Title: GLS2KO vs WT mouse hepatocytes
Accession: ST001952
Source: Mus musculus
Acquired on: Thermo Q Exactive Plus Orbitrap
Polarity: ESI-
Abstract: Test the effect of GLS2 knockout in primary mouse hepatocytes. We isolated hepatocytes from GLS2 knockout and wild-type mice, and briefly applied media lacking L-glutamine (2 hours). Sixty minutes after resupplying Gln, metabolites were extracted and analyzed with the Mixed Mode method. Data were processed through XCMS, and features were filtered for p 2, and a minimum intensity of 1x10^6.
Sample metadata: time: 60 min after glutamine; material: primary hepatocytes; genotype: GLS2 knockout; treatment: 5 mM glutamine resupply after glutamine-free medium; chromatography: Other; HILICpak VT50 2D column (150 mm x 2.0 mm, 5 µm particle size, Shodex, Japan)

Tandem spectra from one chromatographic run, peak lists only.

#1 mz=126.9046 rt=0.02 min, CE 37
126.905/1.00

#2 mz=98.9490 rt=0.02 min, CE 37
82.954/0.04
98.949/1.00

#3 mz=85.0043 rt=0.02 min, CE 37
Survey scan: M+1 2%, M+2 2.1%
57.993/0.08
85.004/1.00

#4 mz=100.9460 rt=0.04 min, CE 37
57.034/0.01
84.951/0.04
100.946/1.00

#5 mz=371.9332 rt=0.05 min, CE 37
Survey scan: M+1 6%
126.905/1.00

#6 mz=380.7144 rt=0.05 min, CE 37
126.905/1.00
380.715/0.13

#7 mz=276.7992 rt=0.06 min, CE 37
126.905/1.00
276.799/0.80

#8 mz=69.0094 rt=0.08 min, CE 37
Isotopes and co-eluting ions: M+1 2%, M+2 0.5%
50.044/0.02
50.877/0.02
51.007/0.05
52.635/0.02
54.802/0.02
69.009/1.00

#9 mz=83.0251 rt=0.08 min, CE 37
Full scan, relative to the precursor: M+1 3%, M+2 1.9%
83.025/1.00

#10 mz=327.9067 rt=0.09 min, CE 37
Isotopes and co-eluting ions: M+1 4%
126.905/1.00

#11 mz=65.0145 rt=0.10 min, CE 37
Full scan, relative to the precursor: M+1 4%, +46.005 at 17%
64.007/0.06
65.014/1.00

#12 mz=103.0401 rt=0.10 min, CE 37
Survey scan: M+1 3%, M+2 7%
59.014/1.00
103.040/0.12

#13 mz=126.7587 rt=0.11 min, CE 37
126.905/1.00
127.049/0.01

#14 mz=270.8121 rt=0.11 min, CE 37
126.905/1.00

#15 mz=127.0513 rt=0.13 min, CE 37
126.905/1.00

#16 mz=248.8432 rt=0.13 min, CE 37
98.949/1.00
126.905/0.08
248.843/0.18

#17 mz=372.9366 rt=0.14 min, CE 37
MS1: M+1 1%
126.905/1.00

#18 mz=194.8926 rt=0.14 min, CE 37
126.905/1.00
194.893/0.04

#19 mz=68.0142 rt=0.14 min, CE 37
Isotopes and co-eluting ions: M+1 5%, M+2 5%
50.003/0.95
68.014/1.00

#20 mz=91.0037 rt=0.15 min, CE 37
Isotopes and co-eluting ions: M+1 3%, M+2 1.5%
50.003/1.00
53.751/0.59
72.175/0.59
72.697/0.92
75.415/0.53

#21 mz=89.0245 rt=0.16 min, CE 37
53.181/0.10
71.948/0.13
73.145/0.11
80.542/0.11
87.146/0.11
89.025/1.00

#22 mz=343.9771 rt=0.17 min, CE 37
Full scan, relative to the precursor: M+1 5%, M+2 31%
51.718/0.05
59.262/0.05
72.938/0.07
86.370/0.05
96.196/0.04
98.949/1.00
229.582/0.05
259.790/0.04

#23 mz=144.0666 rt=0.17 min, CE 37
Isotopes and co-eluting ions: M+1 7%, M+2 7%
58.030/1.00
102.056/0.21
117.021/0.23

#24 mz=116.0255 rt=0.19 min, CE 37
71.041/0.32
89.014/0.68
116.025/1.00

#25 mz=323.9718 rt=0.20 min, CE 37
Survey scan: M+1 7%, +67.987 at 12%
71.103/0.10
102.056/0.03
126.905/1.00
251.951/0.08

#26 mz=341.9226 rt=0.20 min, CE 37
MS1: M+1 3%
126.905/1.00

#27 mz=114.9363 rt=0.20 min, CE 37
51.048/0.04
73.041/0.10
83.038/0.04
95.028/0.04
106.845/0.04
114.936/1.00

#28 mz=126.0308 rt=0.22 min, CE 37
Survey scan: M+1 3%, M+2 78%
55.030/0.19
65.489/0.15
71.826/0.33
74.105/0.12
89.803/0.14
93.842/0.13
126.031/1.00

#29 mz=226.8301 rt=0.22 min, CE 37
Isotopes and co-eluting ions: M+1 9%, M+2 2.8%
99.926/0.53
204.229/0.02
226.831/1.00

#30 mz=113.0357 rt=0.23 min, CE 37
65.365/0.04
68.996/1.00
71.157/0.04
71.843/0.12
78.099/0.04
81.247/0.04

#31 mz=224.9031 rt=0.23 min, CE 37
126.905/1.00

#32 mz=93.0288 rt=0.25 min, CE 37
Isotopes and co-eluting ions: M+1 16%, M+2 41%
65.014/0.56
66.012/0.22
66.018/1.00
93.029/0.07

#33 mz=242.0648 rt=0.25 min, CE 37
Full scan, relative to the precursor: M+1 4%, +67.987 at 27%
102.056/1.00
170.044/0.12
173.017/0.07
174.077/0.29

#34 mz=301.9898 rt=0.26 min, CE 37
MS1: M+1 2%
51.667/0.03
65.341/0.04
106.471/0.03
126.905/1.00
141.779/0.04
230.388/0.03

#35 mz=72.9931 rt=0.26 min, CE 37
54.765/0.23
58.661/0.23
63.777/0.25
64.962/0.25
65.161/0.23
72.993/1.00

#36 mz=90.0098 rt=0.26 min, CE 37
82.532/0.12
90.010/1.00

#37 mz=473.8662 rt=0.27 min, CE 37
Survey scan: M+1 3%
71.937/0.11
126.905/0.91
135.147/0.03
226.109/0.03
276.799/1.00
303.815/0.03

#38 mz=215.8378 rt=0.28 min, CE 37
69.753/0.02
71.220/0.13
97.256/0.02
119.347/0.02
120.401/0.03
126.905/0.46
128.187/0.02
132.896/0.02
133.545/0.02
153.318/0.02
215.838/1.00

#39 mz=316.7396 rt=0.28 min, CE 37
80.111/0.03
126.905/0.32
140.000/0.03
154.079/0.03
177.036/0.03
261.827/0.03
316.739/1.00

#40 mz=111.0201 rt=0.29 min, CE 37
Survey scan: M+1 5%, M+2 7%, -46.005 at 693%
50.643/0.19
58.647/0.21
64.019/0.30
69.475/0.21
72.323/0.25
111.020/1.00

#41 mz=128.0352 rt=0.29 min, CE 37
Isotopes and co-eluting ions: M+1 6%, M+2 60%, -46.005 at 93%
58.430/0.14
59.815/0.15
68.268/0.13
83.052/0.14
128.036/1.00

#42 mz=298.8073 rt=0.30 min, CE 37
53.145/0.12
72.128/0.16
72.883/0.16
97.695/0.15
111.617/0.14
126.905/1.00
128.175/0.13
132.377/0.12
149.234/0.14
243.605/0.15

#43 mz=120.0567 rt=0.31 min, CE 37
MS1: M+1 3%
50.987/0.04
65.014/0.06
120.057/1.00

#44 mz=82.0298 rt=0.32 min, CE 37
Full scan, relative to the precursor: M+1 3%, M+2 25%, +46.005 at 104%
51.570/0.14
57.828/0.17
72.223/0.22
72.227/0.17
73.967/0.13
82.030/1.00

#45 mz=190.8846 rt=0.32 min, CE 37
174.890/0.28
182.102/0.02
184.898/0.02
190.885/1.00

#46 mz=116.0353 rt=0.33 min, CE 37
59.081/0.06
65.014/0.06
89.015/1.00
102.096/0.06

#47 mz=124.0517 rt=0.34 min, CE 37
76.477/0.95
87.133/0.92
93.347/1.00
110.638/0.92
114.607/0.95

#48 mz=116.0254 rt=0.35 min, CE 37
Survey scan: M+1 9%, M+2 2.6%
61.933/0.10
73.029/1.00
79.105/0.09
90.010/0.65
96.922/0.10
99.926/0.13

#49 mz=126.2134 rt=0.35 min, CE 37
52.133/0.42
66.849/0.43
77.546/0.42
80.613/0.42
83.805/0.41
93.388/0.50
106.663/0.48
126.210/1.00

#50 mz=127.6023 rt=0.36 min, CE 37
57.817/0.12
70.809/1.00
97.383/0.29

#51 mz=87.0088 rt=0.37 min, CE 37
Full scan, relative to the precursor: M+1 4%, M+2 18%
54.944/0.79
87.009/1.00

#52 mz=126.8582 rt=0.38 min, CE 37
126.905/1.00
127.049/0.01

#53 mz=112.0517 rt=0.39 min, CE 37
52.178/0.06
63.875/0.06
80.862/0.05
97.484/0.06
112.052/1.00

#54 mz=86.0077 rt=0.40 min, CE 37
74.638/0.19
86.008/1.00

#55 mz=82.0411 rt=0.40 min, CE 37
69.129/0.37
79.762/0.41
82.041/1.00

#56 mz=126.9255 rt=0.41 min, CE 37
126.905/1.00

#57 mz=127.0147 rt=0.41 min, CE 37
126.905/1.00

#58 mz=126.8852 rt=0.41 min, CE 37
126.905/1.00

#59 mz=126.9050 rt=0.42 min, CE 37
126.905/1.00

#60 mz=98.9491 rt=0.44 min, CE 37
82.954/0.04
98.949/1.00
